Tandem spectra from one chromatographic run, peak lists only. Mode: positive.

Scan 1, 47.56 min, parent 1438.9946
<mz_array>481.5359 693.5191 705.7849 706.6484 707.9100 718.6383 719.6532 720.6743 721.6460 722.5159 732.7274 733.6322 734.7264 735.7462 747.0934 748.0245 761.7764 901.8003 902.7946 904.8043 1380.2618 1422.1932</mz_array>
<intensity_array>2.6 8.3 3.8 3.7 2.9 52.5 65.4 100.0 100.0 4.4 8.3 17.2 10.7 13.5 2.3 3.8 3.0 11.4 7.2 5.9 8.6 2.6</intensity_array>

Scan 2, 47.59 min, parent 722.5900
<mz_array>184.0726 185.0762 186.0770</mz_array>
<intensity_array>100.0 26.7 11.7</intensity_array>

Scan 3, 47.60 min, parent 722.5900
<mz_array>184.0172 184.9987 186.0113 359.2162 364.2421 607.4315 663.4728</mz_array>
<intensity_array>100.0 31.7 12.3 2.6 7.6 4.2 55.3</intensity_array>

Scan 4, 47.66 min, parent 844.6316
<mz_array>182.1107 184.0109 459.2767 505.3119 506.3297 507.3043 659.6216 703.6401 784.5760 785.6182 786.6760 826.6962 827.6578</mz_array>
<intensity_array>100.0 4.7 2.2 4.7 3.9 3.0 52.1 3.1 11.0 23.1 3.2 5.4 2.4</intensity_array>

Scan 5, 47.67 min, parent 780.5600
<mz_array>184.0143 365.3183 386.3520 387.3164 388.2687 389.3138 390.2757 391.2889 392.2688 393.2733 394.2768 395.3241 396.3109 597.5312 600.6597 611.6572 625.5685 638.6746 639.6041 663.6177 721.5314 762.6292</mz_array>
<intensity_array>45.6 2.9 5.3 6.4 5.9 20.7 77.0 100.0 45.3 14.7 21.6 12.3 3.6 4.0 2.2 2.9 6.7 2.1 65.4 3.8 15.8 27.2</intensity_array>

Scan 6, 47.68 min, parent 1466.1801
<mz_array>706.5337 718.5935 719.6854 720.6254 721.6110 722.6818 732.6562 734.6300 744.6929 745.6744 746.6219 747.6177 748.6416 760.6359 761.7200 903.7172 929.6996 1407.1675</mz_array>
<intensity_array>3.1 5.3 10.1 88.6 7.4 2.9 2.0 15.0 2.5 5.7 100.0 18.7 10.7 17.1 2.7 7.8 8.6 7.3</intensity_array>

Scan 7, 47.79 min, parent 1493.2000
<mz_array>719.5802 720.6466 721.6226 733.7024 745.7772 746.6648 747.6682 748.6250 749.6805 760.6737 761.6705 772.6555 773.6970 787.7657 929.6945 930.8365 1434.2208</mz_array>
<intensity_array>2.1 6.3 7.2 2.4 4.6 93.6 100.0 4.1 2.1 16.8 16.2 9.1 9.4 2.3 7.3 8.8 8.8</intensity_array>

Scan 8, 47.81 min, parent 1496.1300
<mz_array>720.6785 721.7032 722.6407 734.6744 735.6568 736.5869 746.6635 747.6639 748.7263 749.6837 750.7206 760.6490 761.7372 762.6542 763.7271 764.8156 774.7264 775.6948 776.7899 789.6578 930.7202 1437.1355</mz_array>
<intensity_array>13.1 36.9 26.0 28.7 54.2 29.6 36.5 68.2 100.0 71.0 34.4 28.9 72.9 54.0 9.5 8.3 24.5 34.9 24.0 9.8 7.3 16.3</intensity_array>

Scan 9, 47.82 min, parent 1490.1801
<mz_array>718.6122 720.6449 732.7178 744.6300 745.6512 746.6415 758.7306 760.6982 770.6257 772.7339 927.6836 929.7623 1431.2803</mz_array>
<intensity_array>7.7 7.5 2.5 61.4 4.8 100.0 11.9 12.5 9.4 14.8 7.2 4.1 5.4</intensity_array>

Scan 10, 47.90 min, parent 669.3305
<mz_array>277.2190 295.2709 339.9956 557.4059 611.4335 612.4078 613.4650 650.8618 652.2540</mz_array>
<intensity_array>10.0 84.5 25.0 4.8 2.5 11.3 47.6 4.5 100.0</intensity_array>

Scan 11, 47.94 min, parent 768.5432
<mz_array>184.0389 627.5768 628.3463 709.5906</mz_array>
<intensity_array>11.4 100.0 3.9 14.6</intensity_array>

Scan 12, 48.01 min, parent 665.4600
<mz_array>439.2003 440.2057 441.2067 495.2639 496.2673 497.2701 552.3295 553.3329 608.3918 609.3955</mz_array>
<intensity_array>2.8 13.7 12.9 13.2 72.2 100.0 26.7 57.9 2.4 12.4</intensity_array>

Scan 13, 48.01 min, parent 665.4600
<mz_array>552.3746 553.3664 608.4765 609.4182 610.1483</mz_array>
<intensity_array>6.1 13.6 21.5 100.0 4.2</intensity_array>

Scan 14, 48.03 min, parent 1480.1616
<mz_array>718.6943 719.6122 720.6375 721.5646 733.7278 734.6237 746.6131 747.6399 748.6417 760.5953 761.6467 762.6858 774.6335 903.6927 917.7845 943.6788 1421.2252</mz_array>
<intensity_array>2.7 5.8 100.0 2.1 3.7 28.4 38.8 5.9 6.3 72.3 7.0 5.0 13.8 3.5 3.5 10.7 8.9</intensity_array>

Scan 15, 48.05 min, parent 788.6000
<mz_array>184.0221 184.9968 186.0132 603.5759 729.5218</mz_array>
<intensity_array>100.0 20.8 5.5 13.4 2.3</intensity_array>

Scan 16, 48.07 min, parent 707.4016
<mz_array>183.9960 184.9965 266.2920 321.9612 333.3172 351.3264 566.5237 690.3095</mz_array>
<intensity_array>96.2 14.6 2.7 31.2 26.7 100.0 7.0 68.8</intensity_array>

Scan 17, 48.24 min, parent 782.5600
<mz_array>184.0485 422.2976 496.3905 599.5601 627.6133 641.6114 723.5306</mz_array>
<intensity_array>100.0 2.8 2.3 13.9 39.4 24.0 80.2</intensity_array>

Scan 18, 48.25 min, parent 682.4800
<mz_array>264.2588 283.2602 311.3080 418.2487 441.3003 442.1861 502.5539 520.6087 536.6158 544.6412 547.6274 558.5001 562.5432 584.5430 594.9786 626.4344 647.5436 664.5676 665.4761 673.5070 674.2924 682.4768</mz_array>
<intensity_array>30.1 11.4 12.8 5.7 18.6 30.0 67.9 15.4 10.0 8.0 11.6 12.5 81.2 100.0 5.9 25.2 9.1 59.2 76.4 19.0 12.0 40.6</intensity_array>

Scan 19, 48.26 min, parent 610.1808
<mz_array>91.0572 149.0442 167.0543 221.0835 222.0837 239.0937 240.0948 281.0502 282.0509 285.0082 286.0086 299.0605 300.0612 344.9731 345.9746 355.0685 356.0689 400.9829 401.9830 415.0346 416.0363 419.9938</mz_array>
<intensity_array>6.6 18.3 5.8 26.0 13.4 13.4 7.5 13.1 7.8 35.3 24.3 19.2 14.6 4.5 4.5 74.0 100.0 4.5 9.3 6.1 8.1 7.9</intensity_array>

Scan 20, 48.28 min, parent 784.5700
<mz_array>184.0210 184.9919 600.5322 601.5254 629.5705 643.6036 724.5287 725.5219</mz_array>
<intensity_array>100.0 5.5 3.4 2.1 4.5 2.2 19.8 12.0</intensity_array>

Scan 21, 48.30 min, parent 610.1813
<mz_array>91.0572 149.0444 167.0551 221.0836 225.0420 239.0940 268.9777 281.0501 285.0086 299.0606 344.9751 355.0686 400.9833 415.0347 418.9942 440.2047 441.2079 496.2671 497.2699 498.2735 553.3329</mz_array>
<intensity_array>3.9 13.4 4.4 27.4 2.4 14.1 2.7 13.4 37.2 21.1 6.3 100.0 10.1 8.2 7.7 2.6 4.1 6.1 16.1 6.2 2.5</intensity_array>

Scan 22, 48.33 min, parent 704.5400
<mz_array>95.0852 97.1009 109.1008 121.1007 124.9995 135.1162 184.0727 185.0764 266.2832 267.2865 268.2893 339.2881 340.2917 341.2943 364.2600 365.2624</mz_array>
<intensity_array>3.4 2.5 2.6 2.7 3.6 2.3 100.0 9.8 4.9 5.3 2.4 11.2 17.2 12.6 2.2 2.8</intensity_array>

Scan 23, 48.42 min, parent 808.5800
<mz_array>184.0016 185.0070 625.5558 653.5912 667.5943 748.6027 749.5641</mz_array>
<intensity_array>100.0 3.4 6.1 4.0 29.8 2.8 27.3</intensity_array>

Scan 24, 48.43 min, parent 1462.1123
<mz_array>504.2939 716.6544 718.6563 720.7645 730.6512 732.7112 742.5417 744.6383 745.6602 746.6730 758.7766 760.7630 770.7405 771.6126 772.6773 773.6479 870.6243 900.3362 901.7822 928.9578 942.8105 1403.1387</mz_array>
<intensity_array>2.5 18.2 100.0 9.5 12.6 11.7 10.7 86.0 5.9 23.7 14.3 5.1 2.9 2.5 2.3 6.3 3.3 3.2 3.0 3.0 7.4 10.6</intensity_array>

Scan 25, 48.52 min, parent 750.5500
<mz_array>184.0240 185.0846 186.0970 266.2551 359.2712 361.2537 364.2542 365.2593 366.3637 387.2900 390.2772 392.2811 609.6355 707.5367 732.5817</mz_array>
<intensity_array>20.0 7.8 5.3 2.5 13.8 20.2 100.0 3.9 2.0 45.1 75.4 45.1 12.0 18.1 32.2</intensity_array>

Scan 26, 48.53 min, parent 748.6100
<mz_array>184.0058 184.9895 185.9875 364.2213 385.2449 730.5709</mz_array>
<intensity_array>100.0 25.0 9.6 13.0 6.0 2.7</intensity_array>

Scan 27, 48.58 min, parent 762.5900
<mz_array>184.0431 185.0381 186.0291 378.2887 577.5428</mz_array>
<intensity_array>100.0 25.1 11.5 4.3 9.4</intensity_array>

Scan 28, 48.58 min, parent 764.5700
<mz_array>91.0546 102.1273 184.0725 185.0762 186.0769 187.0800 280.2980 359.2520 378.2744 387.2874</mz_array>
<intensity_array>2.1 53.5 100.0 24.2 21.1 4.2 5.0 2.1 5.0 19.2</intensity_array>

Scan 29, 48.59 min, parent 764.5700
<mz_array>184.0172 185.0159 186.0007 187.0343 280.2952 359.2234 378.2606 379.3490 387.2621 392.3439 404.3425 406.2703 579.5678 623.5339 624.1707 705.5535 746.6041</mz_array>
<intensity_array>43.1 12.5 9.8 2.3 2.7 7.8 100.0 4.1 41.2 4.1 7.6 39.2 10.8 63.4 2.8 2.8 23.4</intensity_array>

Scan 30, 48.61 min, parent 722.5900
<mz_array>184.0726 185.0763 186.0770</mz_array>
<intensity_array>100.0 26.0 11.9</intensity_array>

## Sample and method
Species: Homo sapiens
Mass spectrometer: LTQ Orbitrap Velos
Preparation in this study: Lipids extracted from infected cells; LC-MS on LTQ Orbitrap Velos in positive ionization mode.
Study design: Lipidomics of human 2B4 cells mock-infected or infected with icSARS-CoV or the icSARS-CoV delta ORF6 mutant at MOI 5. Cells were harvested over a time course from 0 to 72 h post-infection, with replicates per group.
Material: cells
Time: 24 h post-infection
Dose: MOI 5
Treatment: mock infection
Method: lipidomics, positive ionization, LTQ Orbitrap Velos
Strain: 2B4
Title: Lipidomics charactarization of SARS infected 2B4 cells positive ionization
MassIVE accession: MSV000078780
